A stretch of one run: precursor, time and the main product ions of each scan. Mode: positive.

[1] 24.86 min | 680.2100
661.3497:1000
662.3099:409
663.3271:131
291.2353:59
617.3819:32
335.1464:31
292.1523:24
573.3532:23
535.2178:22
265.0750:21
309.1517:21
235.1146:16
441.2386:15
643.0561:13

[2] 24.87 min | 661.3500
291.3165:1000
617.3758:531
335.2115:347
573.3386:289
535.3115:247
247.1931:246
317.3015:226
265.0635:198
235.0808:178
221.0867:174
279.1561:167
299.2800:156
309.1357:125
255.1151:120

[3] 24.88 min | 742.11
538.1705:1000
553.1191:993
539.2301:539
579.1371:135
560.0992:87
588.1479:59
556.7347:57
558.0313:55
554.1522:40
556.0907:35
555.2834:35
672.2172:33
714.2275:31
586.9207:26

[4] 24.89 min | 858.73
548.4558:1000
546.4330:748
528.4117:715
530.4546:615
549.4639:325
547.4612:267
529.3838:259
531.4828:198
682.5550:36
627.1736:35
425.3723:32
722.7469:26
628.3842:25
681.6290:21

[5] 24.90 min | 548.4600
236.1527:1000
530.4648:623
529.5410:448
531.5057:163
237.0749:83
290.1790:71
370.9115:63
397.3676:45
318.2185:38
267.1986:29
469.2197:28
369.1809:26
217.2106:26
234.1399:24

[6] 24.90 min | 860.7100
548.4515:1000
530.4451:740
549.4747:457
531.4567:351
528.4097:349
546.4784:329
529.4246:263
547.4767:241
550.4886:86
532.4586:68
682.5343:28
858.6110:25
602.4987:23
649.2465:23

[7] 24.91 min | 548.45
530.4941:1000
236.2220:998
531.5046:556
529.5020:380
237.2174:206
157.1445:76
396.3129:58
388.4492:57
296.2867:50
382.1412:50
218.2074:47
398.2590:38
234.1892:35
170.8789:35

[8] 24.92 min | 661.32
291.2873:1000
335.1832:467
617.2617:343
573.4495:253
535.2751:202
309.1679:126
235.0460:122
529.2933:117
265.1369:112
317.3155:106
299.1144:100
343.2417:94
289.2228:94
323.2344:82

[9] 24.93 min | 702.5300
685.3719:1000
503.2733:150
686.4083:103
315.1979:52
271.1485:40
309.0696:37
265.0891:36
221.1471:31
353.2029:29
397.2770:23
597.4235:23
641.5060:21
553.2668:20
441.2331:19

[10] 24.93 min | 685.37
503.3652:1000
315.1529:531
597.4133:516
265.1705:480
221.0558:415
271.0374:410
309.0845:396
641.3931:382
353.0871:371
227.2656:260
509.4512:222
415.4642:144
671.4586:138
465.2822:134

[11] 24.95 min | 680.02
661.3138:1000
662.3514:413
663.3398:127
291.2919:55
335.2202:36
535.3174:33
573.3151:29
617.3332:29
353.2192:23
265.1830:23
292.3290:20
309.0325:19
235.1534:17
529.3105:17

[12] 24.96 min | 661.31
291.2463:1000
617.3219:332
535.3422:324
573.4274:273
335.2446:259
220.9556:192
317.2440:181
292.2024:169
247.2518:161
605.3522:154
441.1887:143
279.1485:136
309.2176:134
343.2490:108

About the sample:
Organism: Pelagomonas sp.
Mass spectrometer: LTQ XL
Preparation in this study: Total lipid extracts of phytoplankton cultures analysed by LC-MS on an LTQ XL in positive ion mode.
Medium: iron-free medium
Method: LTQ XL, positive mode
Extract: total lipid extract
Strain: CCMP1756
Title: Eukaryotic marine phytoplankton cultures total lipid extracts positive mode
